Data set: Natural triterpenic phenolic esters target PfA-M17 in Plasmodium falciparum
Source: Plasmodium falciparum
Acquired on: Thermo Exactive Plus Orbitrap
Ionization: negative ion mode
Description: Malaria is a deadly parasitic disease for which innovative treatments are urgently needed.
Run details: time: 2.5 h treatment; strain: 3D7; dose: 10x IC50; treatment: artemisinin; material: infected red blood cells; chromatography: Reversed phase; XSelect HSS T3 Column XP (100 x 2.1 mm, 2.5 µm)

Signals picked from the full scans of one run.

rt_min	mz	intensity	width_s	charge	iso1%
9.65	213.038	1.3e6	10	-	-
9.66	251.015	8.3e5	13	1	8
9.67	144.967	8.7e5	21	-	-
9.69	213.017	2.8e6	5	1	6
9.69	213.038	1.5e6	5	1	9
9.70	206.967	1.1e6	12	1	4
9.70	307.004	6.4e5	5	1	10
9.71	263.113	5.5e5	8	1	10
9.72	214.181	3.5e6	8	-	-
9.72	244.998	5.5e5	10	1	8
9.72	184.985	5.4e5	10	-	-
9.82	158.118	7.0e5	4	-	-
9.84	993.654	3.1e6	8	2	80
9.84	540.053	2.6e6	11	1	17
9.85	214.181	2.6e6	4	-	-
9.85	601.077	8.1e5	9	2	42
9.88	218.139	2.6e6	8	-	-
9.94	218.139	2.9e6	9	-	-
9.94	200.165	2.8e6	4	-	-
9.94	217.003	2.7e6	5	-	-
9.94	201.025	1.3e6	4	-	-
9.99	158.118	2.0e6	19	1	9
10.03	217.002	3.3e6	6	-	-
10.03	320.092	2.2e6	4	-	-
10.05	200.165	4.0e6	9	-	-
10.05	223.020	2.3e6	8	-	-
10.05	185.043	2.2e6	11	1	7
10.05	306.076	8.0e5	15	1	11
10.05	174.956	7.5e5	19	-	-
10.07	421.005	1.1e6	6	1	11
10.08	405.031	1.8e6	6	1	13
10.08	647.064	1.0e6	5	1	18
10.08	345.010	6.2e5	6	1	10
10.10	177.077	7.1e5	9	1	7
10.11	173.002	1.3e6	7	1	6
10.14	312.158	6.6e5	13	1	15
10.14	243.027	5.8e5	7	-	-
10.15	296.184	5.1e6	12	1	14
10.15	276.198	4.6e6	15	1	14
10.15	223.020	2.5e6	10	1	7
10.15	185.043	2.2e6	7	-	-
10.15	155.032	1.6e6	8	1	5
10.15	178.972	1.3e6	15	-	-
10.15	310.169	8.2e5	11	1	14
10.15	142.020	7.4e5	57	-	-
10.16	275.202	1.1e6	14	1	15
10.16	274.202	8.3e5	18	-	-
10.16	373.307	5.9e5	17	-	-
10.17	158.025	2.9e6	2	2	14
10.17	289.213	9.2e5	23	1	18
10.18	115.040	1.5e6	8	1	5
10.18	285.254	5.7e5	5	1	17
10.19	339.039	5.5e6	5	1	8
10.19	294.255	1.3e6	5	1	20
10.19	237.091	1.3e6	6	1	8
10.19	635.122	1.0e6	3	1	18
10.19	415.034	8.6e5	4	1	8
10.19	405.080	6.2e5	5	1	13
10.19	210.150	5.4e5	25	1	13
10.19	344.244	5.3e5	6	1	20
10.20	158.025	5.3e6	4	1	1
10.20	201.025	2.3e6	16	-	-
10.20	229.011	1.6e6	5	1	6
10.20	248.033	1.1e6	15	1	8
10.20	212.129	8.9e5	5	1	14
10.20	136.077	7.9e5	4	1	7
10.20	290.197	6.6e5	5	1	15
10.22	345.239	6.3e5	15	1	18
10.23	201.025	3.3e6	8	1	7
10.23	299.006	1.8e6	27	-	-
10.23	116.928	1.1e6	40	-	-
10.23	156.991	7.8e5	57	-	-
10.23	283.028	7.8e5	26	1	10
10.23	372.170	7.7e5	24	1	21
10.23	321.195	6.9e5	15	-	-
10.27	234.975	1.2e6	40	-	-
10.27	270.171	9.7e5	439	-	-
10.28	359.015	5.5e5	7	1	9
10.29	343.041	2.0e6	6	1	9
10.29	523.083	1.4e6	4	1	14
10.29	609.085	6.9e5	5	1	22
10.30	362.050	4.8e6	6	1	12
10.33	202.987	5.9e5	21	-	-
10.33	261.032	5.3e5	5	-	-
10.38	483.184	1.8e6	5	1	20
10.42	218.139	2.2e6	4	-	-
10.42	199.001	7.5e5	2	-	-
10.45	248.033	4.0e6	2	-	-
10.45	130.944	6.4e5	54	-	-
10.47	199.001	1.5e6	5	1	5
10.47	230.022	5.7e5	5	1	9
10.47	248.033	4.6e6	3	1	8
10.50	201.025	2.1e6	5	-	-
10.53	145.050	2.4e6	4	-	-
10.53	223.020	1.6e6	15	-	-
10.53	185.043	1.2e6	29	-	-
10.57	218.139	2.4e6	10	-	-
10.58	145.050	2.5e6	5	1	7
10.62	218.139	2.4e6	10	-	-
10.62	205.029	1.0e6	8	1	7
10.62	129.056	6.3e5	20	1	7
10.72	217.003	5.1e6	4	-	-
10.74	226.145	1.8e6	30	1	13
10.74	223.020	1.4e6	4	-	-
10.74	217.108	9.0e5	57	-	-
10.80	217.002	4.5e6	6	-	-
10.80	200.165	1.6e6	36	-	-
10.80	117.019	9.8e5	7	-	-
10.81	223.020	1.3e6	9	-	-
10.83	245.114	1.4e6	7	1	11
10.84	218.139	2.3e6	10	-	-
10.87	233.103	8.5e5	29	-	-
10.92	199.022	3.3e6	3	-	-
10.94	118.022	4.1e6	5	1	1
10.94	257.028	3.1e6	5	1	9
10.95	199.022	3.7e6	3	1	6
10.95	485.134	6.4e5	6	1	24
10.95	221.004	5.4e5	7	-	-
10.96	218.139	1.7e6	2	-	-
11.00	217.003	3.1e6	5	-	-
11.00	372.141	8.7e5	6	1	19
11.07	169.048	1.4e6	7	-	-
11.09	200.165	1.9e6	13	-	-
11.09	217.108	9.9e5	21	-	-
11.09	117.056	9.5e5	8	1	5
11.15	233.103	3.0e6	9	-	-
11.21	233.103	4.0e6	4	-	-
11.21	200.165	1.9e6	4	-	-
11.26	233.103	5.1e6	3	-	-
11.26	200.165	2.1e6	3	-	-
11.28	348.087	5.8e5	6	1	13
11.29	169.048	3.1e6	13	-	-
11.29	195.033	2.5e6	2	-	-
11.31	215.184	3.7e6	6	-	-
11.32	209.058	1.1e6	9	-	-
11.33	195.033	5.1e6	5	1	6
11.36	129.056	2.6e6	6	1	7
11.39	122.025	3.0e6	5	1	7
11.40	277.202	5.6e5	38	-	-
11.43	276.198	4.2e6	38	-	-
11.43	218.103	1.5e6	2	-	-
11.43	275.202	1.1e6	37	1	13
11.43	429.369	6.0e5	27	1	28
11.46	218.139	2.5e6	31	-	-
11.48	218.103	2.6e6	5	1	10
11.48	159.066	2.5e6	7	1	8
11.48	390.286	6.6e5	53	-	-
11.51	131.035	1.2e6	12	1	5
11.52	296.184	1.6e6	43	1	17
11.52	388.270	1.5e6	37	-	-
11.52	324.215	5.8e5	26	1	16
11.59	275.088	7.6e5	6	1	11
11.63	218.139	3.3e6	9	-	-
11.63	209.058	3.2e6	15	-	-
11.67	344.280	6.7e5	57	-	-
11.67	209.058	3.4e6	6	-	-
11.68	211.055	1.2e6	44	-	-
11.68	242.176	9.6e5	42	-	-
11.68	283.054	6.0e5	7	1	12
11.69	243.062	8.3e5	6	1	11
11.69	346.125	7.1e5	6	-	-
11.72	219.087	1.7e6	59	-	-
11.72	245.034	1.2e6	30	1	9
11.73	197.079	5.5e6	20	-	-
11.73	251.051	1.0e6	29	-	-
11.74	218.139	4.5e6	7	-	-
11.74	234.106	2.3e6	21	-	-
11.74	279.082	9.2e5	22	-	-
11.74	273.065	7.1e5	23	-	-
11.77	262.165	1.3e6	44	-	-
11.77	490.179	1.2e6	6	1	19
11.77	359.157	1.1e6	6	1	17
11.78	209.058	3.5e6	7	1	10
11.80	229.046	1.5e6	5	1	8
11.80	269.039	8.8e5	6	1	10
11.82	277.129	7.8e5	41	-	-
11.83	304.078	2.1e6	6	1	11
11.85	262.129	1.3e6	42	1	13
11.88	488.236	4.9e6	6	1	22
11.90	175.039	1.1e6	5	1	5
11.90	175.032	1.1e6	3	-	-
11.92	275.088	3.6e6	6	1	14
11.92	318.094	1.4e6	9	1	16
11.93	257.039	1.6e6	7	1	9
11.93	131.035	1.4e6	14	1	6
11.93	373.061	1.2e6	6	1	11
11.93	158.009	9.0e5	6	-	-
11.93	285.070	7.2e5	7	1	13
11.93	176.033	7.2e5	6	-	-
11.94	274.961	6.2e5	7	-	-
11.96	161.045	7.6e5	8	-	-
11.97	363.034	1.4e6	6	1	13
11.98	147.030	1.0e6	9	1	5
12.01	359.157	1.0e6	6	1	17
12.01	290.160	8.8e5	39	-	-
12.02	208.074	5.6e5	47	1	9
12.02	194.095	5.5e5	38	1	9
12.03	261.072	3.2e6	8	1	10
12.03	304.078	1.1e6	8	1	10
12.03	247.118	6.8e5	42	1	13
